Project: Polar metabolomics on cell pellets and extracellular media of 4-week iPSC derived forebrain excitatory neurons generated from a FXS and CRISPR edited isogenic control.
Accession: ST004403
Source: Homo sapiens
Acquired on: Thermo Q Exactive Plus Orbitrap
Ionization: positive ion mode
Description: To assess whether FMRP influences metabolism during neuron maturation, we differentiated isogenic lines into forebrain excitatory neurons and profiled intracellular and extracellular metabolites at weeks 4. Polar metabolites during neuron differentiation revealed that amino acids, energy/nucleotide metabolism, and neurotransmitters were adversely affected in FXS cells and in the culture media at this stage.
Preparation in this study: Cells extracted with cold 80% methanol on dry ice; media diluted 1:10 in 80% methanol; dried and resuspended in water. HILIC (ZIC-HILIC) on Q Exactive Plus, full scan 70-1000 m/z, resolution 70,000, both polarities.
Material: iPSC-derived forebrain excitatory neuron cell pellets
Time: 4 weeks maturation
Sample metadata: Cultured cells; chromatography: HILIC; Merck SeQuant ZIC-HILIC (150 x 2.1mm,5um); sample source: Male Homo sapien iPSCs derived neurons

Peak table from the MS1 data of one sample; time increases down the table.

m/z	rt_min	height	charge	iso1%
104.107	13.95	7.9e5	-	-
220.925	13.95	2.1e5	-	-
297.242	13.95	4.6e4	-	-
122.060	13.95	4.4e4	-	-
104.071	13.97	6.8e5	-	-
183.113	13.97	4.6e4	-	-
311.269	13.97	4.2e4	-	-
214.217	13.97	3.8e4	-	-
118.087	14.00	1.1e6	-	-
239.932	14.00	6.3e4	-	-
108.045	14.00	6.1e4	-	-
205.004	14.00	4.7e4	-	-
244.033	14.00	4.3e4	-	-
150.103	14.00	4.3e4	-	-
145.108	14.02	6.3e4	-	-
211.108	14.02	4.8e4	-	-
179.093	14.02	4.5e4	-	-
217.191	14.02	3.9e4	-	-
124.053	14.02	3.0e4	-	-
173.165	14.05	6.1e4	-	-
167.154	14.05	4.0e4	-	-
114.105	14.05	3.8e4	-	-
236.899	14.05	3.4e4	-	-
201.973	14.07	1.6e5	-	-
173.092	14.07	4.9e4	-	-
195.113	14.07	4.8e4	-	-
143.118	14.07	3.4e4	-	-
281.164	14.09	5.2e4	-	-
204.923	14.09	5.0e4	-	-
268.104	14.09	4.9e4	-	-
159.100	14.09	4.4e4	-	-
310.216	14.09	4.3e4	-	-
188.092	14.09	4.1e4	-	-
106.052	14.09	3.7e4	-	-
198.149	14.09	3.3e4	-	-
164.082	14.12	6.7e4	-	-
197.009	14.12	5.9e4	-	-
206.190	14.12	3.7e4	-	-
129.074	14.12	3.5e4	-	-
203.956	14.12	3.5e4	-	-
223.955	14.14	1.7e5	-	-
280.984	14.14	7.0e4	-	-
171.077	14.14	3.9e4	-	-
200.201	14.14	3.4e4	-	-
200.128	14.17	5.4e4	-	-
102.067	14.17	5.3e4	-	-
111.075	14.17	4.7e4	-	-
170.093	14.17	4.3e4	-	-
174.149	14.17	4.2e4	-	-
115.076	14.17	3.1e4	-	-
209.165	14.19	4.8e4	-	-
115.051	14.19	3.6e4	-	-
240.143	14.22	5.1e4	-	-
326.280	14.22	4.4e4	-	-
168.066	14.22	4.0e4	-	-
113.104	14.22	3.4e4	-	-
103.087	14.24	7.1e4	-	-
244.903	14.24	5.9e4	-	-
212.165	14.24	5.0e4	-	-
280.169	14.24	4.0e4	-	-
132.089	14.24	3.7e4	-	-
223.192	14.24	3.7e4	-	-
79.022	14.26	9.2e5	-	-
286.958	14.26	6.4e4	-	-
252.159	14.29	5.5e4	-	-
173.117	14.29	3.9e4	-	-
145.934	14.31	5.0e4	-	-
96.958	14.31	3.4e4	-	-
133.076	14.34	4.8e4	-	-
178.098	14.34	4.4e4	-	-
209.190	14.34	3.8e4	-	-
222.149	14.34	3.4e4	-	-
224.165	14.34	3.4e4	-	-
351.938	14.36	3.2e4	-	-
84.064	14.39	4.1e4	-	-
99.100	14.39	3.5e4	-	-
113.112	14.39	3.3e4	-	-
166.065	14.41	1.5e5	-	-
75.094	14.41	6.2e4	-	-
99.067	14.41	3.0e4	-	-
192.102	14.43	4.1e4	-	-
213.149	14.43	2.9e4	-	-
75.064	14.43	2.7e4	-	-
300.984	14.46	3.7e4	-	-
244.033	14.46	3.6e4	-	-
167.090	14.48	4.1e4	-	-
211.097	14.51	4.7e4	-	-
167.093	14.51	3.3e4	-	-
373.322	14.53	4.5e4	-	-
115.051	14.53	3.6e4	-	-
205.004	14.56	4.7e4	-	-
229.236	14.56	3.5e4	-	-
200.201	14.56	3.2e4	-	-
79.022	14.58	8.8e5	1	4
125.038	14.58	2.2e5	-	-
145.934	14.58	4.9e4	-	-
259.190	14.60	8.1e4	-	-
179.118	14.60	3.9e4	-	-
162.929	14.60	3.5e4	-	-
163.033	14.63	6.9e4	-	-
454.870	14.63	5.2e4	-	-
186.149	14.63	4.0e4	-	-
117.091	14.65	6.3e4	-	-
203.184	14.65	3.8e4	-	-
190.144	14.65	3.8e4	-	-
78.956	14.68	4.9e4	-	-
174.149	14.68	4.4e4	-	-
203.956	14.70	5.0e4	-	-
107.086	14.70	4.0e4	-	-
214.217	14.70	3.6e4	-	-
392.287	14.70	3.1e4	-	-
102.067	14.72	5.4e4	-	-
133.076	14.72	4.6e4	-	-
135.117	14.72	4.2e4	-	-
280.169	14.72	3.8e4	-	-
220.170	14.72	3.4e4	-	-
164.067	14.75	9.0e5	-	-
254.175	14.75	5.1e4	-	-
234.149	14.75	4.7e4	-	-
224.165	14.75	3.4e4	-	-
173.117	14.75	3.0e4	-	-
217.950	14.77	1.0e5	-	-
88.079	14.77	4.7e4	-	-
214.253	14.77	4.6e4	-	-
196.126	14.77	4.5e4	-	-
200.165	14.77	4.2e4	-	-
185.117	14.77	3.6e4	-	-
95.086	14.80	8.9e4	-	-
108.056	14.80	3.8e4	-	-
388.181	14.80	3.7e4	-	-
258.243	14.80	3.5e4	-	-
436.342	14.82	1.0e5	-	-
181.031	14.82	6.1e4	-	-
383.218	14.82	5.8e4	-	-
115.076	14.82	4.4e4	-	-
212.128	14.82	4.0e4	-	-
583.276	14.82	3.9e4	-	-
137.096	14.82	3.1e4	-	-
89.108	14.85	8.4e5	-	-
128.144	14.85	5.5e4	-	-
168.113	14.85	4.1e4	-	-
126.075	14.85	3.6e4	-	-
182.081	14.85	3.6e4	-	-
389.345	14.87	4.8e4	-	-
197.092	14.87	4.6e4	-	-
173.092	14.87	3.0e4	-	-
174.113	14.89	6.7e4	-	-
200.128	14.89	5.2e4	-	-
159.157	14.89	5.0e4	-	-
158.922	14.89	5.0e4	-	-
167.090	14.89	4.7e4	-	-
145.986	14.89	4.4e4	-	-
358.234	14.89	4.4e4	-	-
230.175	14.89	4.4e4	-	-
112.040	14.89	4.2e4	-	-
122.060	14.89	4.2e4	-	-
145.170	14.89	3.9e4	-	-
112.062	14.89	3.7e4	-	-
89.108	14.92	9.7e5	-	-
96.081	14.92	8.6e5	-	-
226.180	14.92	5.5e4	-	-
132.121	14.92	4.7e4	-	-
185.165	14.92	4.5e4	-	-
181.122	14.92	4.4e4	-	-
252.159	14.92	4.3e4	-	-
167.093	14.92	4.3e4	-	-
182.093	14.92	4.1e4	-	-
237.196	14.94	5.0e4	-	-
212.088	14.94	4.5e4	-	-
211.108	14.94	4.0e4	-	-
139.098	14.94	3.4e4	-	-
144.982	14.97	7.9e5	-	-
167.154	14.97	5.5e4	-	-
281.164	14.97	5.4e4	-	-
290.269	14.97	5.1e4	-	-
326.280	14.97	5.1e4	-	-
235.181	14.97	4.5e4	-	-
177.128	14.97	3.4e4	-	-
429.279	14.99	5.2e4	-	-
165.071	14.99	5.1e4	-	-
280.169	14.99	4.2e4	-	-
223.192	14.99	3.9e4	-	-
124.041	15.02	1.9e5	-	-
192.102	15.02	4.0e4	-	-
140.021	15.02	3.8e4	-	-
340.884	15.02	3.2e4	-	-
260.072	15.04	7.2e4	-	-
212.165	15.04	4.8e4	-	-
163.087	15.04	4.2e4	-	-
195.088	15.06	5.3e4	-	-
188.092	15.06	4.5e4	-	-
142.142	15.06	3.6e4	-	-
212.085	15.09	6.1e4	-	-
285.200	15.09	4.6e4	-	-
178.098	15.09	3.9e4	-	-
170.093	15.09	3.0e4	-	-
398.265	15.11	4.5e4	-	-
178.059	15.11	4.5e4	-	-
115.051	15.11	4.2e4	-	-
150.066	15.11	3.4e4	-	-
252.159	15.11	3.3e4	-	-
134.081	15.11	3.1e4	-	-
310.216	15.14	3.5e4	-	-
172.146	15.16	3.8e4	-	-
141.051	15.19	1.2e5	-	-
200.165	15.19	4.6e4	-	-
232.170	15.19	4.1e4	-	-
171.157	15.19	3.2e4	-	-
122.007	15.21	1.6e5	-	-
203.956	15.21	5.1e4	-	-
114.105	15.21	4.5e4	-	-
171.077	15.23	4.6e4	-	-
180.138	15.23	4.1e4	-	-
71.069	15.23	4.0e4	-	-
452.881	15.23	3.9e4	-	-
187.144	15.26	3.6e4	-	-
229.236	15.26	3.1e4	-	-
74.095	15.28	7.5e4	-	-
211.097	15.28	4.9e4	-	-
142.098	15.28	3.2e4	-	-
195.975	15.31	4.6e4	-	-
173.092	15.31	4.4e4	-	-
284.889	15.31	4.2e4	-	-
164.093	15.31	3.9e4	-	-
107.086	15.31	3.8e4	-	-
222.149	15.31	3.8e4	-	-
388.181	15.31	3.7e4	-	-
256.984	15.33	6.7e4	-	-
94.046	15.33	5.5e4	-	-
153.077	15.33	4.6e4	-	-
112.062	15.33	3.5e4	-	-
202.144	15.33	3.5e4	-	-
106.052	15.33	3.1e4	-	-
139.018	15.36	6.2e5	-	-
375.937	15.36	6.4e4	-	-
105.045	15.36	5.0e4	-	-
168.066	15.36	4.3e4	-	-
159.157	15.36	4.0e4	-	-
200.237	15.36	3.8e4	-	-
165.068	15.38	1.2e5	-	-
188.129	15.38	5.7e4	-	-
215.158	15.38	4.8e4	-	-
84.064	15.38	4.6e4	-	-
195.113	15.38	4.5e4	-	-
180.045	15.40	9.4e4	-	-
139.075	15.40	5.1e4	-	-
209.190	15.40	4.9e4	-	-
198.001	15.40	4.7e4	-	-
141.091	15.40	4.0e4	-	-
136.112	15.40	3.8e4	-	-
285.200	15.40	3.7e4	-	-
126.078	15.40	3.4e4	-	-
159.162	15.43	5.4e4	-	-
351.937	15.43	4.9e4	-	-
96.056	15.43	4.5e4	-	-
377.926	15.43	3.2e4	-	-
241.184	15.45	1.1e5	-	-
137.984	15.45	9.7e4	-	-
124.044	15.45	8.8e4	-	-
183.113	15.45	4.0e4	-	-
123.117	15.45	3.4e4	-	-
221.017	15.48	7.0e4	-	-
234.149	15.48	4.3e4	-	-
143.118	15.48	4.0e4	-	-
225.196	15.48	3.9e4	-	-
132.150	15.48	3.5e4	-	-
175.090	15.48	3.3e4	-	-
373.322	15.50	3.6e4	-	-
365.207	15.50	3.5e4	-	-
163.087	15.50	2.9e4	-	-
286.238	15.52	6.9e4	-	-
268.104	15.52	4.7e4	-	-
209.154	15.52	4.6e4	-	-
187.144	15.52	4.5e4	-	-
167.090	15.52	4.5e4	-	-
224.165	15.52	3.9e4	-	-
168.069	15.55	1.2e5	-	-
182.081	15.55	3.9e4	-	-
108.056	15.55	3.8e4	-	-
140.972	15.55	3.2e4	-	-
194.154	15.57	4.3e4	-	-
182.093	15.57	4.3e4	-	-
251.200	15.57	3.8e4	-	-
389.345	15.60	4.8e4	-	-
76.040	15.60	4.8e4	-	-
311.269	15.60	4.8e4	-	-
173.092	15.60	3.3e4	-	-
202.918	15.62	4.1e4	-	-
75.064	15.62	3.9e4	-	-
184.097	15.62	3.3e4	-	-
392.288	15.65	4.5e4	-	-
274.994	15.65	3.7e4	-	-
185.129	15.65	3.7e4	-	-
112.040	15.65	3.4e4	-	-
106.051	15.65	3.1e4	-	-
454.870	15.67	5.3e4	-	-
219.983	15.67	5.2e4	-	-
145.170	15.67	4.8e4	-	-
78.956	15.67	4.3e4	-	-
88.079	15.67	3.9e4	-	-
214.217	15.67	3.7e4	-	-
188.092	15.69	4.2e4	-	-
112.062	15.69	3.7e4	-	-
202.886	15.69	3.5e4	-	-
136.950	15.72	7.6e4	-	-
197.092	15.72	5.1e4	-	-
157.989	15.72	4.7e4	-	-
258.243	15.72	4.0e4	-	-
212.085	15.72	4.0e4	-	-
161.999	15.72	3.4e4	-	-
197.017	15.74	6.7e4	-	-
133.086	15.74	5.7e4	-	-
140.021	15.74	3.8e4	-	-
222.149	15.74	3.1e4	-	-
284.961	15.77	6.7e4	-	-
182.024	15.77	5.8e4	-	-
107.086	15.77	5.2e4	-	-
232.170	15.77	4.9e4	-	-
170.081	15.77	4.6e4	-	-
183.113	15.77	4.4e4	-	-
200.237	15.77	3.8e4	-	-
285.200	15.77	3.5e4	-	-
339.264	15.79	3.1e5	-	-
314.269	15.79	5.7e4	-	-
183.102	15.79	5.5e4	-	-
166.123	15.79	5.5e4	-	-
162.929	15.79	5.5e4	-	-
137.107	15.79	5.4e4	-	-
583.276	15.79	4.4e4	-	-
238.898	15.79	4.4e4	-	-
160.965	15.79	4.1e4	-	-
182.081	15.79	3.8e4	-	-
126.078	15.79	3.5e4	-	-
183.149	15.79	3.2e4	-	-
159.157	15.79	3.2e4	-	-
143.040	15.82	2.2e5	-	-
324.217	15.82	1.2e5	-	-
107.071	15.82	5.8e4	-	-
127.123	15.82	5.4e4	-	-
181.122	15.82	4.3e4	-	-
115.076	15.84	4.1e4	-	-
213.149	15.84	3.9e4	-	-
209.165	15.84	3.8e4	-	-
145.935	15.84	3.4e4	-	-
120.973	15.86	1.6e5	-	-
297.960	15.86	7.5e4	-	-
149.096	15.86	5.0e4	-	-
99.100	15.86	4.3e4	-	-
186.944	15.89	2.8e5	-	-
88.079	15.89	5.3e4	-	-
254.175	15.89	5.3e4	-	-
200.165	15.89	5.2e4	-	-
326.280	15.89	4.1e4	-	-
202.144	15.89	3.9e4	-	-
124.053	15.89	3.8e4	-	-
170.093	15.89	3.4e4	-	-
202.922	15.91	1.6e5	-	-
296.926	15.91	1.1e5	-	-
374.903	15.91	1.0e5	-	-
133.101	15.91	5.6e4	-	-
264.889	15.91	4.4e4	-	-
199.170	15.91	3.3e4	-	-
244.903	15.94	8.4e4	-	-
238.180	15.94	4.9e4	-	-
284.889	15.94	4.8e4	-	-
135.117	15.94	4.6e4	-	-
454.870	15.94	4.0e4	-	-
164.930	15.96	4.6e5	-	-
416.373	15.96	4.6e5	-	-
242.907	15.96	8.3e4	-	-
162.113	15.96	5.5e4	-	-
96.056	15.96	4.6e4	-	-
179.118	15.96	3.6e4	-	-
222.921	15.99	1.1e5	-	-
340.268	15.99	6.5e4	-	-
286.958	15.99	6.1e4	-	-
242.879	15.99	5.2e4	-	-
119.040	15.99	5.1e4	-	-
117.091	15.99	4.9e4	-	-
167.093	15.99	4.6e4	-	-
214.253	15.99	4.2e4	-	-
240.143	15.99	4.1e4	-	-
213.149	15.99	4.0e4	-	-
112.062	15.99	3.8e4	-	-
173.092	15.99	3.8e4	-	-
159.077	15.99	3.7e4	-	-
84.064	15.99	3.4e4	-	-
168.069	16.01	1.1e5	-	-
130.123	16.01	7.0e4	-	-
429.279	16.01	4.9e4	-	-
173.117	16.01	4.0e4	-	-
212.128	16.01	3.9e4	-	-
217.191	16.01	3.9e4	-	-
136.112	16.01	3.4e4	-	-
202.108	16.03	7.3e4	-	-
160.181	16.03	6.7e4	-	-
197.092	16.03	4.3e4	-	-
197.154	16.03	4.3e4	-	-
209.190	16.03	4.2e4	-	-
350.867	16.03	3.4e4	-	-
